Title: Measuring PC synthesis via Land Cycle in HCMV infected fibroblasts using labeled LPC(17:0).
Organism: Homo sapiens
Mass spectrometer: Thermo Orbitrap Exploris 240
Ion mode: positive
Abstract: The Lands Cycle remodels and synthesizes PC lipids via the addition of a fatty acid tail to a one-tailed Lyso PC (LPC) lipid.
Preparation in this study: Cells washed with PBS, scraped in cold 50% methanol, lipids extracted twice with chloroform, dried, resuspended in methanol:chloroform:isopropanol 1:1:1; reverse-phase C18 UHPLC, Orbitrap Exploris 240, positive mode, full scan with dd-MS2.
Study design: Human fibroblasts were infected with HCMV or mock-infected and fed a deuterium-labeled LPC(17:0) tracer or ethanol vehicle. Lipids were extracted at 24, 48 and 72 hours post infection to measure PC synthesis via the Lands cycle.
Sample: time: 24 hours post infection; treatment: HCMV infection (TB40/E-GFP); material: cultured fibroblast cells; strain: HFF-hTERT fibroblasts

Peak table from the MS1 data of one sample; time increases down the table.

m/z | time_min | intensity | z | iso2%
780.7067 | 9.81 | 1.1e5 | 1 | -
725.6386 | 9.81 | 1.0e5 | 1 | -
771.5715 | 9.81 | 7.7e4 | - | -
681.6024 | 9.81 | 7.3e4 | - | -
899.7281 | 9.81 | 5.7e4 | - | -
537.4877 | 9.83 | 2.4e5 | 1 | -
754.7275 | 9.83 | 2.1e5 | 1 | -
635.5970 | 9.84 | 2.5e5 | 1 | -
675.5892 | 9.84 | 2.0e5 | 1 | -
670.6338 | 9.84 | 1.4e5 | 1 | -
491.4821 | 9.84 | 7.7e4 | - | -
704.6907 | 9.85 | 9.0e4 | 1 | -
508.5088 | 9.85 | 7.8e4 | - | -
722.7016 | 9.85 | 6.1e4 | - | -
680.6910 | 9.87 | 2.8e5 | 1 | -
724.7173 | 9.87 | 2.6e5 | 1 | 15
746.6994 | 9.87 | 8.8e4 | 1 | -
475.4484 | 9.87 | 8.0e4 | - | -
702.6729 | 9.87 | 6.0e4 | - | -
451.4873 | 9.88 | 2.7e5 | 1 | -
473.4691 | 9.88 | 1.3e5 | - | -
468.5138 | 9.88 | 8.2e4 | - | -
685.4144 | 9.90 | 5.7e4 | - | -
760.6440 | 9.91 | 6.0e4 | 1 | -
692.6911 | 9.94 | 6.3e4 | - | -
724.6447 | 9.95 | 1.1e5 | 1 | -
748.5271 | 9.95 | 1.0e5 | 1 | -
674.6804 | 9.95 | 5.8e4 | - | -
209.1172 | 9.98 | 4.6e5 | - | -
915.7638 | 9.99 | 1.0e5 | 2 | -
598.5769 | 9.99 | 6.7e4 | - | -
496.5088 | 10.02 | 4.7e5 | 1 | -
724.5270 | 10.02 | 2.3e5 | 1 | -
513.8425 | 10.02 | 1.5e5 | - | -
580.6026 | 10.02 | 1.4e5 | 1 | -
1002.7487 | 10.02 | 1.1e5 | 1 | -
684.6496 | 10.02 | 1.0e5 | 1 | -
710.6290 | 10.02 | 9.6e4 | 1 | -
768.7431 | 10.03 | 1.2e5 | 1 | -
600.5560 | 10.03 | 9.6e4 | - | -
884.7536 | 10.03 | 7.6e4 | - | -
794.7225 | 10.03 | 7.0e4 | 1 | -
679.6016 | 10.05 | 6.5e4 | - | -
750.5427 | 10.07 | 1.6e5 | 1 | -
1028.7639 | 10.07 | 9.7e4 | 1 | -
994.3291 | 10.09 | 1.8e5 | 1 | 73
738.7330 | 10.09 | 1.7e5 | 1 | -
766.7064 | 10.09 | 7.4e4 | 1 | -
626.5714 | 10.09 | 6.5e4 | 1 | -
505.4979 | 10.10 | 6.2e5 | 1 | 8
527.4798 | 10.10 | 3.7e5 | 1 | -
731.6156 | 10.10 | 3.7e5 | 1 | 11
768.7067 | 10.10 | 2.4e5 | 1 | 14
796.7381 | 10.10 | 2.0e5 | 1 | -
694.7068 | 10.10 | 1.8e5 | 1 | -
606.6183 | 10.10 | 1.3e5 | 1 | -
537.4876 | 10.10 | 1.1e5 | 1 | -
383.3309 | 10.11 | 1.1e5 | - | -
747.5894 | 10.11 | 6.6e4 | - | -
820.7381 | 10.14 | 6.1e4 | 1 | -
706.7068 | 10.16 | 1.1e5 | 1 | -
570.5243 | 10.16 | 1.1e5 | 1 | -
736.6445 | 10.16 | 9.4e4 | 1 | -
575.4796 | 10.16 | 9.0e4 | - | -
688.6963 | 10.17 | 8.0e4 | - | -
493.4979 | 10.18 | 4.2e5 | 1 | 11
515.4798 | 10.18 | 3.5e5 | 1 | -
510.5244 | 10.18 | 2.7e5 | 1 | -
630.6182 | 10.18 | 1.8e5 | 1 | -
1420.0091 | 10.18 | 7.3e4 | 1 | -
531.5136 | 10.20 | 2.4e5 | 1 | -
553.4956 | 10.20 | 9.5e4 | 1 | -
952.2727 | 10.20 | 8.2e4 | 2 | -
548.5401 | 10.21 | 2.4e5 | 1 | -
1423.9616 | 10.22 | 6.1e4 | 1 | 37
1419.0059 | 10.24 | 8.9e4 | - | -
840.6914 | 10.24 | 6.3e4 | 1 | -
912.7640 | 10.27 | 7.8e4 | 1 | -
796.7381 | 10.28 | 3.4e5 | 1 | 18
768.7068 | 10.28 | 3.2e5 | 1 | 9
537.4876 | 10.28 | 1.4e5 | 1 | -
698.6649 | 10.28 | 1.3e5 | 1 | -
702.5431 | 10.28 | 9.6e4 | 1 | -
782.7587 | 10.28 | 9.6e4 | 1 | -
808.7380 | 10.28 | 9.3e4 | 1 | -
663.6285 | 10.29 | 1.0e5 | 1 | -
703.6205 | 10.29 | 9.9e4 | 1 | -
747.5895 | 10.29 | 9.1e4 | 1 | -
565.5188 | 10.29 | 7.0e4 | - | -
774.7304 | 10.29 | 6.5e4 | - | -
753.6701 | 10.29 | 5.8e4 | - | -
708.7224 | 10.31 | 2.8e5 | 1 | 16
752.7484 | 10.31 | 2.2e5 | 1 | -
730.7044 | 10.31 | 7.6e4 | - | -
762.6599 | 10.31 | 7.0e4 | 1 | -
712.6446 | 10.32 | 2.5e5 | 1 | 12
1449.9773 | 10.32 | 7.6e4 | 1 | -
402.2083 | 10.32 | 6.7e4 | - | -
1445.0215 | 10.33 | 1.2e5 | 1 | -
519.5135 | 10.36 | 3.6e5 | 1 | -
